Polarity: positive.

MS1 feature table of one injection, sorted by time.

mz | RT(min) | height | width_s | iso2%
520.294 | 17.23 | 6.0e1 | 3 | -
1043.472 | 17.23 | 5.0e1 | 5 | -
569.417 | 17.24 | 6.8e1 | 17 | -
529.391 | 17.25 | 6.9e1 | 7 | -
337.271 | 17.25 | 5.0e1 | 4 | -
419.311 | 17.26 | 5.2e1 | 8 | -
573.479 | 17.26 | 3.6e1 | 7 | -
371.310 | 17.26 | 3.3e1 | 7 | -
770.569 | 17.27 | 8.8e1 | 5 | -
489.355 | 17.27 | 5.6e1 | 14 | -
327.250 | 17.28 | 5.8e1 | 4 | -
960.565 | 17.29 | 7.4e1 | 7 | -
888.529 | 17.30 | 6.9e1 | 18 | -
170.095 | 17.30 | 3.6e1 | 6 | -
188.958 | 17.31 | 4.6e1 | 37 | -
928.566 | 17.32 | 1.0e2 | 21 | -
108.907 | 17.34 | 8.8e1 | 39 | -
338.340 | 17.34 | 4.4e1 | 6 | -
848.501 | 17.35 | 7.6e1 | 14 | 16
976.551 | 17.35 | 4.0e1 | 6 | -
929.553 | 17.36 | 4.9e1 | 4 | -
764.535 | 17.38 | 7.5e1 | 4 | -
960.580 | 17.39 | 5.1e1 | 8 | -
529.387 | 17.39 | 4.9e1 | 8 | -
1045.472 | 17.39 | 3.6e1 | 4 | -
763.521 | 17.39 | 3.3e1 | 4 | -
585.445 | 17.39 | 4.5e1 | 4 | -
663.441 | 17.39 | 4.3e1 | 4 | -
889.531 | 17.39 | 3.9e1 | 20 | -
904.683 | 17.39 | 3.8e1 | 4 | -
234.963 | 17.41 | 4.2e1 | 14 | -
860.666 | 17.41 | 4.0e1 | 5 | -
959.570 | 17.43 | 6.4e1 | 5 | -
764.518 | 17.43 | 4.5e1 | 3 | -
190.958 | 17.43 | 4.1e1 | 6 | -
236.959 | 17.43 | 3.8e1 | 3 | -
770.572 | 17.44 | 4.6e1 | 5 | -
857.416 | 17.45 | 1.2e2 | 5 | -
855.412 | 17.45 | 9.8e1 | 4 | -
543.406 | 17.45 | 4.6e1 | 5 | -
658.420 | 17.45 | 4.1e1 | 4 | -
309.239 | 17.45 | 1.2e2 | 3 | -
787.472 | 17.45 | 9.7e1 | 4 | -
740.493 | 17.45 | 8.4e1 | 3 | -
463.333 | 17.45 | 5.6e1 | 4 | -
501.352 | 17.45 | 5.0e1 | 3 | -
503.365 | 17.45 | 4.3e1 | 7 | -
658.408 | 17.45 | 4.2e1 | 4 | -
591.492 | 17.45 | 3.9e1 | 6 | -
337.272 | 17.46 | 7.2e1 | 5 | -
777.492 | 17.47 | 6.1e1 | 2 | -
778.516 | 17.47 | 5.1e1 | 3 | -
728.572 | 17.47 | 4.3e1 | 3 | -
684.565 | 17.49 | 4.5e1 | 4 | -
795.554 | 17.50 | 5.9e1 | 4 | -
862.597 | 17.50 | 3.9e1 | 3 | -
818.576 | 17.50 | 1.3e2 | 4 | -
489.353 | 17.50 | 1.3e2 | 5 | -
616.483 | 17.50 | 7.8e1 | 3 | -
859.591 | 17.50 | 5.6e1 | 5 | -
633.399 | 17.50 | 5.3e1 | 5 | -
838.565 | 17.50 | 5.0e1 | 5 | -
713.461 | 17.50 | 4.9e1 | 5 | -
775.531 | 17.50 | 4.5e1 | 5 | -
190.961 | 17.50 | 4.5e1 | 8 | -
691.417 | 17.50 | 4.5e1 | 6 | -
806.581 | 17.50 | 3.3e1 | 4 | -
748.440 | 17.51 | 4.7e1 | 6 | -
849.511 | 17.51 | 3.4e1 | 3 | -
571.434 | 17.51 | 3.3e1 | 8 | -
726.475 | 17.52 | 1.1e2 | 5 | -
686.443 | 17.52 | 6.8e1 | 6 | -
814.485 | 17.52 | 5.7e1 | 5 | -
731.446 | 17.52 | 5.0e1 | 5 | -
787.443 | 17.52 | 3.6e1 | 3 | -
788.462 | 17.53 | 5.7e1 | 4 | -
106.907 | 17.55 | 9.4e1 | 39 | -
234.963 | 17.55 | 3.6e1 | 9 | -
928.562 | 17.56 | 7.8e1 | 15 | -
391.280 | 17.56 | 4.2e1 | 19 | -
960.568 | 17.56 | 3.7e1 | 8 | -
182.188 | 17.58 | 9.8e1 | 4 | -
956.623 | 17.58 | 4.6e1 | 5 | -
234.960 | 17.59 | 3.5e1 | 7 | -
975.550 | 17.61 | 3.6e1 | 12 | -
621.266 | 17.63 | 3.3e1 | 3 | -
102.091 | 17.65 | 9.0e1 | 8 | -
585.451 | 17.67 | 3.4e1 | 7 | -
105.955 | 17.67 | 6.8e1 | 13 | -
848.503 | 17.68 | 5.7e1 | 4 | -
849.493 | 17.71 | 3.3e1 | 10 | -
430.369 | 17.72 | 6.0e1 | 6 | -
956.621 | 17.72 | 5.4e1 | 4 | -
304.889 | 17.81 | 1.3e2 | 4 | -
102.966 | 17.81 | 1.1e2 | 3 | -
112.519 | 17.82 | 1.2e2 | 2 | -
604.667 | 17.82 | 1.0e2 | 2 | -
527.205 | 17.82 | 9.4e1 | 2 | -
395.736 | 17.82 | 9.1e1 | 2 | -
485.234 | 17.82 | 9.1e1 | 3 | -
102.509 | 17.82 | 8.7e1 | 5 | -
487.250 | 17.82 | 8.6e1 | 3 | -
651.631 | 17.82 | 8.5e1 | 2 | -
486.250 | 17.82 | 7.9e1 | 4 | -
484.731 | 17.82 | 7.6e1 | 4 | -
486.740 | 17.82 | 7.5e1 | 4 | -
473.741 | 17.82 | 7.3e1 | 2 | -
492.723 | 17.82 | 6.4e1 | 4 | -
661.635 | 17.82 | 5.9e1 | 3 | -
111.521 | 17.83 | 9.7e1 | 7 | -
276.897 | 17.83 | 9.3e1 | 4 | -
493.742 | 17.83 | 8.3e1 | 4 | -
266.891 | 17.83 | 5.8e1 | 4 | -
744.578 | 17.83 | 5.0e1 | 4 | -
595.476 | 17.83 | 3.4e1 | 4 | -
248.867 | 17.83 | 1.0e2 | 4 | -
484.234 | 17.83 | 6.3e1 | 2 | -
126.970 | 17.84 | 1.1e2 | 11 | -
153.962 | 17.84 | 9.9e1 | 9 | -
112.970 | 17.84 | 7.9e1 | 2 | -
238.897 | 17.84 | 4.3e1 | 6 | -
239.897 | 17.84 | 3.8e1 | 6 | -
496.242 | 17.85 | 1.0e2 | 7 | -
155.971 | 17.85 | 9.4e1 | 8 | -
195.994 | 17.86 | 9.0e1 | 9 | -
109.969 | 17.86 | 6.5e1 | 8 | -
110.952 | 17.86 | 5.5e1 | 7 | -
300.877 | 17.87 | 9.5e1 | 4 | -
124.960 | 17.87 | 9.3e1 | 8 | -
110.978 | 17.87 | 7.9e1 | 8 | -
105.955 | 17.87 | 5.3e1 | 3 | -
149.989 | 17.88 | 8.4e1 | 10 | -
165.985 | 17.88 | 4.6e1 | 7 | -
152.975 | 17.89 | 3.4e1 | 5 | -
201.975 | 17.89 | 6.9e1 | 2 | -
110.956 | 17.89 | 6.0e1 | 5 | -
279.862 | 17.89 | 4.6e1 | 4 | -
127.969 | 17.89 | 3.4e1 | 2 | -
142.994 | 17.90 | 6.0e1 | 6 | -
158.003 | 17.92 | 5.7e1 | 13 | -
254.884 | 17.92 | 4.6e1 | 8 | -
147.938 | 17.93 | 8.5e1 | 6 | -
105.958 | 17.93 | 4.0e1 | 4 | -
241.884 | 17.94 | 7.1e1 | 10 | -
252.970 | 17.94 | 4.1e1 | 6 | -
225.889 | 17.94 | 3.7e1 | 8 | -
245.859 | 17.94 | 3.4e1 | 5 | -
112.521 | 17.95 | 4.3e1 | 8 | -
122.966 | 17.95 | 3.6e1 | 13 | -
483.716 | 17.95 | 3.4e1 | 5 | -
110.018 | 17.96 | 1.1e2 | 11 | -
248.863 | 17.96 | 8.1e1 | 19 | -
289.882 | 17.96 | 7.2e1 | 8 | -
291.884 | 17.96 | 4.3e1 | 4 | -
112.959 | 17.97 | 9.8e1 | 14 | -
300.882 | 17.97 | 7.6e1 | 4 | -
100.959 | 17.97 | 3.9e1 | 12 | -
306.881 | 17.97 | 3.8e1 | 4 | -
116.959 | 17.97 | 3.3e1 | 4 | -
366.796 | 17.98 | 3.5e1 | 4 | -
139.963 | 18.00 | 1.3e2 | 47 | -
363.785 | 18.00 | 6.4e1 | 5 | -
289.888 | 18.00 | 5.9e1 | 12 | -
147.935 | 18.01 | 7.9e1 | 8 | -
244.870 | 18.01 | 7.6e1 | 5 | -
144.979 | 18.01 | 7.3e1 | 7 | -
294.869 | 18.01 | 5.3e1 | 7 | -
241.880 | 18.01 | 4.6e1 | 6 | -
131.974 | 18.01 | 4.2e1 | 26 | -
407.770 | 18.01 | 3.9e1 | 5 | -
365.783 | 18.01 | 3.5e1 | 4 | -
318.795 | 18.01 | 3.4e1 | 8 | -
477.681 | 18.02 | 3.6e1 | 5 | -
149.935 | 18.03 | 8.6e1 | 6 | -
288.887 | 18.03 | 4.4e1 | 5 | -
399.751 | 18.03 | 4.0e1 | 3 | -
483.718 | 18.04 | 3.8e1 | 4 | -
159.968 | 18.05 | 1.0e2 | 52 | -
261.863 | 18.05 | 9.6e1 | 3 | -
300.878 | 18.06 | 1.1e2 | 7 | -
296.875 | 18.06 | 5.0e1 | 9 | -
480.701 | 18.06 | 4.4e1 | 4 | -
379.835 | 18.06 | 4.1e1 | 3 | -
267.886 | 18.06 | 3.4e1 | 7 | -
256.852 | 18.07 | 1.1e2 | 4 | -
294.874 | 18.07 | 5.8e1 | 16 | -
445.759 | 18.07 | 4.1e1 | 7 | -
298.866 | 18.08 | 9.0e1 | 11 | -
297.875 | 18.08 | 5.9e1 | 18 | -
244.867 | 18.08 | 5.5e1 | 5 | -
402.747 | 18.08 | 5.4e1 | 15 | -
405.755 | 18.08 | 5.4e1 | 6 | -
406.762 | 18.08 | 3.6e1 | 6 | -
277.859 | 18.09 | 5.9e1 | 8 | -
409.759 | 18.09 | 3.7e1 | 9 | -
512.679 | 18.09 | 3.5e1 | 4 | -
255.853 | 18.10 | 7.7e1 | 26 | -
404.753 | 18.10 | 5.5e1 | 5 | -
398.749 | 18.10 | 4.1e1 | 13 | -
270.862 | 18.10 | 3.6e1 | 4 | -
337.820 | 18.10 | 3.4e1 | 5 | -
302.864 | 18.11 | 8.5e1 | 13 | -
288.891 | 18.11 | 3.5e1 | 4 | -
257.851 | 18.11 | 1.2e2 | 14 | -
256.855 | 18.11 | 1.1e2 | 3 | -
300.872 | 18.11 | 1.0e2 | 20 | -
399.752 | 18.11 | 5.6e1 | 4 | -
444.755 | 18.11 | 4.6e1 | 12 | -
145.929 | 18.11 | 4.3e1 | 3 | -
548.650 | 18.11 | 3.9e1 | 5 | -
339.815 | 18.11 | 3.8e1 | 5 | -
261.855 | 18.12 | 8.9e1 | 9 | -
401.745 | 18.12 | 5.5e1 | 2 | -
285.892 | 18.12 | 4.5e1 | 7 | -
117.934 | 18.12 | 4.1e1 | 9 | -
397.747 | 18.13 | 3.8e1 | 6 | -
130.967 | 18.14 | 1.3e2 | 29 | -
385.844 | 18.14 | 6.8e1 | 3 | -
408.779 | 18.14 | 5.6e1 | 8 | -
378.843 | 18.14 | 5.3e1 | 9 | -
343.807 | 18.14 | 3.9e1 | 15 | -
384.833 | 18.15 | 8.2e1 | 12 | -
138.977 | 18.15 | 7.3e1 | 11 | -
149.934 | 18.15 | 6.3e1 | 29 | -
405.749 | 18.15 | 5.9e1 | 9 | -
403.744 | 18.16 | 6.8e1 | 14 | -
156.972 | 18.16 | 4.9e1 | 7 | -
304.882 | 18.16 | 4.9e1 | 5 | -
488.735 | 18.17 | 4.5e1 | 7 | -
276.889 | 18.17 | 3.8e1 | 5 | -
341.815 | 18.18 | 4.2e1 | 4 | -
439.766 | 18.18 | 3.3e1 | 4 | -
384.839 | 18.19 | 9.1e1 | 12 | -
277.863 | 18.19 | 4.3e1 | 4 | -
376.835 | 18.19 | 3.3e1 | 6 | -
487.740 | 18.20 | 5.3e1 | 6 | -
443.765 | 18.20 | 4.8e1 | 5 | -
342.811 | 18.20 | 4.2e1 | 8 | -
442.768 | 18.20 | 3.7e1 | 3 | -
388.839 | 18.21 | 5.3e1 | 8 | -
339.811 | 18.21 | 4.7e1 | 10 | -
155.001 | 18.21 | 3.5e1 | 5 | -
344.815 | 18.21 | 3.3e1 | 7 | -
112.956 | 18.21 | 4.1e1 | 5 | -
178.989 | 18.21 | 3.7e1 | 21 | -
263.867 | 18.22 | 5.2e1 | 9 | -
400.751 | 18.23 | 4.3e1 | 4 | -
493.740 | 18.23 | 3.6e1 | 4 | -
345.810 | 18.23 | 3.6e1 | 7 | -
378.835 | 18.24 | 4.8e1 | 3 | -
261.859 | 18.25 | 7.4e1 | 3 | -
444.748 | 18.25 | 3.7e1 | 4 | -
387.828 | 18.25 | 3.6e1 | 8 | -
381.839 | 18.26 | 7.0e1 | 18 | -
490.735 | 18.26 | 4.3e1 | 6 | -
485.736 | 18.27 | 4.3e1 | 3 | -
380.837 | 18.27 | 1.1e2 | 30 | -
383.837 | 18.27 | 1.0e2 | 31 | -
126.965 | 18.27 | 3.8e1 | 3 | -
385.838 | 18.28 | 8.0e1 | 42 | -
263.862 | 18.28 | 5.0e1 | 8 | -
341.816 | 18.28 | 5.0e1 | 5 | -
287.880 | 18.29 | 1.3e2 | 6 | -
147.933 | 18.29 | 5.8e1 | 19 | -
399.744 | 18.29 | 5.0e1 | 5 | -
345.813 | 18.29 | 4.7e1 | 3 | -
386.837 | 18.30 | 9.0e1 | 36 | -
488.737 | 18.30 | 5.5e1 | 14 | -
493.738 | 18.30 | 4.1e1 | 6 | -
289.883 | 18.30 | 3.8e1 | 12 | -
483.725 | 18.30 | 3.4e1 | 6 | -
485.749 | 18.32 | 5.0e1 | 7 | -
149.932 | 18.32 | 4.5e1 | 6 | -
379.838 | 18.33 | 6.3e1 | 18 | -
486.735 | 18.33 | 3.8e1 | 6 | -
404.750 | 18.34 | 3.6e1 | 4 | -
257.852 | 18.35 | 8.3e1 | 5 | -
261.856 | 18.35 | 5.5e1 | 4 | -
485.737 | 18.35 | 5.4e1 | 5 | -
446.746 | 18.35 | 3.6e1 | 3 | -
399.750 | 18.35 | 3.5e1 | 6 | -
378.835 | 18.36 | 6.1e1 | 4 | -
407.751 | 18.36 | 3.3e1 | 7 | -
258.875 | 18.38 | 9.7e1 | 4 | -
382.838 | 18.38 | 1.2e2 | 37 | -
384.839 | 18.38 | 1.0e2 | 23 | -
487.741 | 18.38 | 5.3e1 | 6 | -
343.813 | 18.38 | 4.9e1 | 5 | -
297.082 | 18.38 | 3.7e1 | 15 | -
339.817 | 18.39 | 5.5e1 | 8 | -
486.748 | 18.39 | 4.2e1 | 5 | -
337.815 | 18.39 | 3.6e1 | 13 | -
261.860 | 18.41 | 5.1e1 | 4 | -
342.814 | 18.41 | 4.3e1 | 5 | -
142.992 | 18.41 | 4.2e1 | 13 | -
341.814 | 18.42 | 5.8e1 | 5 | -
381.836 | 18.43 | 6.7e1 | 34 | -
248.860 | 18.43 | 4.7e1 | 16 | -
383.839 | 18.43 | 1.0e2 | 7 | -
401.747 | 18.43 | 3.9e1 | 6 | -
388.836 | 18.44 | 4.6e1 | 8 | -
399.750 | 18.45 | 3.9e1 | 5 | -
344.806 | 18.45 | 3.5e1 | 3 | -
256.854 | 18.47 | 5.9e1 | 13 | -
304.868 | 18.47 | 5.3e1 | 6 | -
378.840 | 18.48 | 5.3e1 | 12 | -
489.744 | 18.48 | 5.1e1 | 13 | -
405.742 | 18.48 | 4.9e1 | 12 | -
137.964 | 18.48 | 4.8e1 | 33 | -
261.853 | 18.48 | 4.3e1 | 4 | -
300.862 | 18.50 | 6.5e1 | 6 | -
491.741 | 18.50 | 5.2e1 | 19 | -
490.744 | 18.50 | 5.1e1 | 17 | -
257.851 | 18.51 | 6.5e1 | 13 | -
493.735 | 18.51 | 4.2e1 | 3 | -
281.047 | 18.51 | 3.4e1 | 8 | -
403.744 | 18.52 | 3.9e1 | 15 | -
156.968 | 18.52 | 3.8e1 | 10 | -
258.872 | 18.54 | 6.9e1 | 5 | -
485.742 | 18.54 | 5.1e1 | 4 | -
297.077 | 18.54 | 4.5e1 | 8 | -
345.813 | 18.54 | 4.1e1 | 9 | -
388.843 | 18.54 | 4.9e1 | 13 | -
297.080 | 18.54 | 4.7e1 | 9 | -
253.851 | 18.55 | 5.0e1 | 14 | -
342.813 | 18.55 | 4.9e1 | 7 | -
343.813 | 18.55 | 4.9e1 | 6 | -
491.737 | 18.55 | 4.6e1 | 4 | -
488.747 | 18.55 | 4.1e1 | 7 | -
281.051 | 18.55 | 3.7e1 | 5 | -
117.962 | 18.56 | 5.5e1 | 4 | -
379.835 | 18.56 | 4.9e1 | 11 | -
377.839 | 18.57 | 3.8e1 | 5 | -
142.993 | 18.58 | 3.7e1 | 4 | -
407.755 | 18.59 | 3.8e1 | 3 | -
487.744 | 18.60 | 5.1e1 | 6 | -
116.955 | 18.60 | 3.9e1 | 11 | -
380.838 | 18.61 | 9.1e1 | 32 | -
259.856 | 18.62 | 6.3e1 | 5 | -
287.883 | 18.63 | 3.6e1 | 3 | -
263.863 | 18.63 | 3.5e1 | 9 | -
131.932 | 18.63 | 3.3e1 | 3 | -
378.837 | 18.64 | 4.4e1 | 10 | -
342.808 | 18.65 | 4.2e1 | 6 | -
486.744 | 18.65 | 3.7e1 | 5 | -
343.807 | 18.67 | 4.5e1 | 8 | -
257.848 | 18.67 | 3.8e1 | 8 | -
485.738 | 18.67 | 3.8e1 | 4 | -
118.943 | 18.68 | 5.5e1 | 22 | -
384.837 | 18.69 | 9.0e1 | 9 | -
142.993 | 18.69 | 5.1e1 | 7 | -
377.841 | 18.69 | 4.4e1 | 4 | -
382.841 | 18.70 | 8.4e1 | 4 | -
253.854 | 18.71 | 3.5e1 | 8 | -
378.832 | 18.72 | 4.4e1 | 8 | -
345.809 | 18.73 | 3.8e1 | 10 | -
383.837 | 18.74 | 8.2e1 | 23 | -
342.814 | 18.74 | 5.8e1 | 13 | -
343.811 | 18.74 | 5.0e1 | 9 | -
487.734 | 18.74 | 4.5e1 | 6 | -
493.731 | 18.75 | 4.1e1 | 4 | -
145.926 | 18.75 | 4.0e1 | 4 | -
339.814 | 18.76 | 5.1e1 | 18 | -
344.813 | 18.76 | 4.0e1 | 8 | -
117.934 | 18.76 | 3.8e1 | 10 | -
386.836 | 18.76 | 6.6e1 | 34 | -
297.076 | 18.76 | 5.4e1 | 9 | -
489.734 | 18.76 | 4.5e1 | 4 | -
340.816 | 18.76 | 3.4e1 | 5 | -
487.744 | 18.77 | 4.8e1 | 11 | -
377.834 | 18.77 | 3.6e1 | 8 | -
338.815 | 18.79 | 3.4e1 | 12 | -
117.936 | 18.82 | 3.4e1 | 7 | -
384.839 | 18.84 | 7.5e1 | 20 | -
339.810 | 18.84 | 3.9e1 | 4 | -
342.809 | 18.85 | 5.3e1 | 8 | -
379.843 | 18.85 | 3.6e1 | 4 | -
139.963 | 18.86 | 7.3e1 | 11 | -
379.838 | 18.86 | 4.3e1 | 35 | -
485.732 | 18.86 | 3.4e1 | 5 | -
116.950 | 18.87 | 4.0e1 | 5 | -
281.049 | 18.87 | 4.1e1 | 19 | -
258.877 | 18.88 | 4.7e1 | 10 | -
116.954 | 18.88 | 4.3e1 | 7 | -
381.834 | 18.89 | 4.1e1 | 6 | -
343.807 | 18.91 | 4.1e1 | 6 | -
125.965 | 18.92 | 4.4e1 | 36 | -
138.970 | 18.92 | 3.3e1 | 6 | -
187.975 | 18.93 | 3.6e1 | 4 | -
385.838 | 18.95 | 5.3e1 | 7 | -
177.052 | 18.95 | 4.5e1 | 7 | -
142.991 | 18.96 | 6.6e1 | 19 | -
339.816 | 18.97 | 5.9e1 | 13 | -
343.810 | 18.97 | 4.3e1 | 6 | -
161.970 | 18.98 | 3.8e1 | 40 | -
259.853 | 18.98 | 3.8e1 | 5 | -
344.814 | 18.99 | 3.9e1 | 6 | -
258.872 | 19.01 | 4.5e1 | 6 | -
117.962 | 19.01 | 3.3e1 | 7 | -
381.833 | 19.03 | 4.5e1 | 8 | -
